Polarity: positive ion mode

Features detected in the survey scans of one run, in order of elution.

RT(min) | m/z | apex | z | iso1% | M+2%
4.82 | 145.935 | 7.1e0 | - | - | -
4.82 | 175.149 | 6.1e0 | - | - | -
4.84 | 165.060 | 2.6e1 | - | - | -
4.84 | 114.071 | 7.1e0 | - | - | -
4.85 | 165.055 | 2.1e1 | - | - | -
4.85 | 1594.333 | 3.1e1 | 1 | 145 | 81
4.85 | 1625.363 | 2.9e1 | - | - | -
4.86 | 1542.410 | 2.0e1 | - | - | -
4.86 | 788.230 | 6.1e0 | - | - | -
4.87 | 413.071 | 3.6e1 | - | - | -
4.87 | 813.166 | 2.8e1 | - | - | -
4.88 | 648.081 | 3.5e1 | - | - | -
4.88 | 413.064 | 3.4e1 | - | - | -
4.88 | 414.064 | 2.6e1 | - | - | -
4.88 | 158.006 | 2.0e1 | - | - | -
4.89 | 112.957 | 8.2e0 | - | - | -
4.90 | 145.932 | 2.0e1 | - | - | -
4.90 | 386.127 | 1.3e1 | - | - | -
4.92 | 182.983 | 1.3e1 | - | - | -
4.92 | 517.145 | 1.2e1 | - | - | -
4.92 | 130.008 | 1.1e1 | - | - | -
4.94 | 175.147 | 2.2e1 | - | - | -
4.94 | 401.156 | 7.1e0 | - | - | -
4.96 | 111.019 | 3.9e1 | - | - | -
4.96 | 117.944 | 7.1e0 | - | - | -
4.96 | 355.118 | 1.7e1 | - | - | -
4.97 | 112.016 | 1.9e1 | - | - | -
4.98 | 672.186 | 3.9e1 | - | - | -
4.98 | 186.960 | 3.8e1 | - | - | -
4.98 | 114.973 | 1.2e1 | - | - | -
4.99 | 624.285 | 2.2e1 | - | - | -
4.99 | 169.972 | 1.1e1 | - | - | -
5.01 | 141.956 | 2.8e1 | - | - | -
5.01 | 831.230 | 1.3e1 | - | - | -
5.01 | 131.969 | 3.0e0 | - | - | -
5.01 | 111.986 | 1.4e1 | - | - | -
5.01 | 552.235 | 3.0e0 | - | - | -
5.03 | 569.321 | 4.3e1 | - | - | -
5.03 | 493.133 | 2.5e1 | - | - | -
5.03 | 111.981 | 1.7e1 | - | - | -
5.04 | 772.216 | 1.5e1 | - | - | -
5.05 | 589.191 | 1.8e1 | - | - | -
5.05 | 115.968 | 1.4e1 | - | - | -
5.05 | 596.294 | 1.2e1 | - | - | -
5.05 | 113.011 | 4.2e0 | - | - | -
5.07 | 100.509 | 1.3e1 | - | - | -
5.07 | 102.031 | 5.1e0 | - | - | -
5.07 | 112.964 | 1.2e1 | - | - | -
5.08 | 510.133 | 2.4e1 | - | - | -
5.09 | 594.259 | 2.2e1 | - | - | -
5.09 | 130.010 | 1.1e1 | - | - | -
5.09 | 129.948 | 5.1e0 | - | - | -
5.10 | 158.001 | 2.5e1 | - | - | -
5.11 | 442.242 | 9.5e0 | - | - | -
5.11 | 140.959 | 6.1e0 | - | - | -
5.12 | 172.003 | 1.2e1 | - | - | -
5.12 | 595.171 | 4.1e1 | - | - | -
5.12 | 258.889 | 7.1e0 | - | - | -
5.13 | 552.255 | 3.8e1 | - | - | -
5.13 | 102.014 | 1.1e1 | - | - | -
5.15 | 141.958 | 4.3e1 | - | - | -
5.16 | 115.975 | 8.0e0 | - | - | -
5.16 | 100.008 | 5.1e0 | - | - | -
5.17 | 154.997 | 1.3e1 | - | - | -
5.18 | 655.178 | 1.6e1 | - | - | -
5.18 | 186.959 | 3.6e1 | - | - | -
5.18 | 141.961 | 3.6e1 | - | - | -
5.18 | 111.981 | 1.8e1 | - | - | -
5.19 | 640.185 | 1.3e1 | - | - | -
5.19 | 156.969 | 9.1e0 | - | - | -
5.20 | 110.019 | 1.7e1 | - | - | -
5.20 | 114.969 | 1.3e1 | - | - | -
5.20 | 112.962 | 7.4e0 | - | - | -
5.21 | 102.025 | 1.4e1 | - | - | -
5.22 | 813.161 | 4.1e0 | - | - | -
5.23 | 143.966 | 6.2e0 | - | - | -
5.23 | 123.044 | 1.1e1 | - | - | -
5.24 | 111.984 | 1.8e1 | - | - | -
5.24 | 113.017 | 5.1e0 | - | - | -
5.25 | 186.960 | 4.1e1 | - | - | -
5.25 | 112.018 | 2.1e1 | - | - | -
5.25 | 105.031 | 7.1e0 | - | - | -
5.25 | 862.241 | 6.4e0 | - | - | -
5.26 | 787.227 | 6.1e0 | - | - | -
5.28 | 593.055 | 2.7e1 | - | - | -
5.28 | 633.082 | 2.8e1 | - | - | -
5.28 | 182.984 | 1.0e1 | - | - | -
5.28 | 792.599 | 8.1e0 | - | - | -
5.29 | 590.087 | 3.3e1 | - | - | -
5.29 | 498.024 | 1.5e1 | - | - | -
5.29 | 1284.757 | 1.3e1 | - | - | -
5.30 | 589.070 | 2.6e1 | - | - | -
5.30 | 1528.364 | 5.1e0 | - | - | -
5.33 | 111.515 | 5.5e0 | - | - | -
5.34 | 331.073 | 1.7e1 | - | - | -
5.34 | 156.971 | 1.6e1 | - | - | -
5.34 | 100.508 | 1.3e1 | - | - | -
5.34 | 114.961 | 6.7e0 | - | - | -
5.34 | 258.904 | 5.1e0 | - | - | -
5.35 | 141.960 | 3.9e1 | - | - | -
